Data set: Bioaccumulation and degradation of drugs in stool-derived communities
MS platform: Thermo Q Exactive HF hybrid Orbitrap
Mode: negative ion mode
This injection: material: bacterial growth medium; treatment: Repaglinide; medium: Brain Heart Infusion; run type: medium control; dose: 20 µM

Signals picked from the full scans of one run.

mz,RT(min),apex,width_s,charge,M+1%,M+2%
406.183,2.80,3.4e5,5,-,-,-
180.077,2.80,3.0e5,2,-,-,-
331.178,2.80,2.3e5,2,-,-,-
105.031,2.80,2.3e5,2,-,-,-
379.136,2.80,2.0e5,2,-,-,-
153.000,2.80,1.7e5,2,-,-,-
808.305,2.80,1.5e5,2,-,-,-
191.067,2.81,1.5e6,3,-,-,-
403.149,2.81,1.2e6,2,-,-,-
238.987,2.81,1.0e6,2,-,-,-
389.168,2.81,8.5e5,4,1,26,-
431.179,2.81,8.0e5,3,-,-,-
246.109,2.81,7.7e5,3,-,-,-
546.735,2.81,6.4e5,2,-,-,-
604.248,2.81,5.8e5,2,-,-,-
365.157,2.81,5.3e5,3,-,-,-
317.146,2.81,4.6e5,2,-,-,-
399.054,2.81,4.5e5,2,-,-,-
335.146,2.81,3.9e5,2,-,-,-
295.094,2.81,3.9e5,3,-,-,-
325.053,2.81,3.7e5,2,-,-,-
278.124,2.81,2.7e5,3,-,-,-
474.221,2.81,2.7e5,5,-,-,-
494.200,2.81,2.7e5,3,-,-,-
306.083,2.81,2.2e5,3,-,-,-
357.226,2.81,1.9e5,6,-,-,-
195.992,2.82,8.7e5,2,-,-,-
205.035,2.82,6.9e5,10,-,-,-
293.099,2.82,6.6e5,2,-,-,-
383.114,2.82,6.5e5,2,-,-,-
279.018,2.82,6.3e5,2,-,-,-
145.550,2.82,6.0e5,3,-,-,-
146.543,2.82,5.8e5,2,-,-,-
586.285,2.82,5.6e5,3,-,-,-
629.309,2.82,5.4e5,2,-,-,-
191.009,2.82,5.2e5,4,-,-,-
129.019,2.82,5.1e5,3,-,-,-
345.050,2.82,5.1e5,2,-,-,-
201.981,2.82,4.7e5,2,-,-,-
405.071,2.82,4.6e5,2,-,-,-
393.994,2.82,4.4e5,2,-,-,-
111.019,2.82,4.4e5,4,-,-,-
286.974,2.82,3.9e5,2,-,-,-
268.050,2.82,3.9e5,2,-,-,-
95.024,2.82,3.9e5,3,-,-,-
132.042,2.82,3.4e5,2,-,-,-
211.001,2.82,2.7e5,2,-,-,-
529.263,2.82,2.6e5,2,-,-,-
364.119,2.82,2.4e5,3,-,-,-
71.013,2.82,2.2e5,1,-,-,-
262.093,2.82,2.1e5,4,-,-,-
452.178,2.82,1.5e5,5,-,-,-
138.984,2.82,1.4e6,2,-,-,-
147.042,2.82,1.3e6,2,-,-,-
190.973,2.82,1.1e6,2,-,-,-
374.169,2.82,7.6e5,2,-,-,-
183.970,2.82,7.5e5,2,-,-,-
315.081,2.82,7.4e5,3,-,-,-
253.014,2.82,6.7e5,1,-,-,-
502.215,2.82,5.4e5,3,-,-,-
193.035,2.82,5.0e5,6,-,-,-
676.306,2.82,3.9e5,2,-,-,-
419.131,2.82,3.7e5,2,-,-,-
88.987,2.82,3.3e5,3,-,-,-
244.022,2.82,2.9e5,4,-,-,-
260.039,2.82,2.8e5,2,-,-,-
297.086,2.82,2.8e5,3,-,-,-
261.073,2.82,2.6e5,4,-,-,-
365.120,2.82,2.5e5,3,-,-,-
148.061,2.82,2.2e5,2,-,-,-
368.194,2.82,2.0e5,5,-,-,-
459.138,2.82,1.9e5,3,-,-,-
132.923,2.82,1.9e5,2,-,-,-
100.040,2.82,1.3e5,5,-,-,-
190.971,2.83,1.2e6,5,-,-,-
417.163,2.83,9.8e5,3,-,-,-
258.110,2.83,6.1e5,2,-,-,-
345.142,2.83,4.4e5,7,-,-,-
443.080,2.83,4.4e5,2,-,-,-
205.976,2.83,4.3e5,2,-,-,-
602.195,2.83,4.3e5,2,-,-,-
94.994,2.83,3.1e5,2,-,-,-
220.082,2.83,2.5e5,5,-,-,-
173.093,2.83,2.4e5,2,-,-,-
237.061,2.83,2.0e5,5,-,-,-
261.109,2.83,1.8e5,5,-,-,-
179.433,2.83,1.4e5,3,-,-,-
280.104,2.84,1.5e6,3,-,-,-
174.088,2.84,1.4e6,2,-,-,-
343.210,2.84,8.2e5,2,-,-,-
361.102,2.84,5.0e5,1,-,-,-
289.068,2.84,4.2e5,3,-,-,-
337.125,2.84,4.0e5,3,-,-,-
199.072,2.84,2.5e5,3,-,-,-
711.406,2.84,2.0e5,3,-,-,-
78.958,2.84,1.9e5,5,-,-,-
299.136,2.84,1.8e5,4,-,-,-
523.325,2.85,1.4e6,3,1,20,-
393.152,2.85,8.1e5,4,-,-,-
308.099,2.85,7.7e5,3,-,-,-
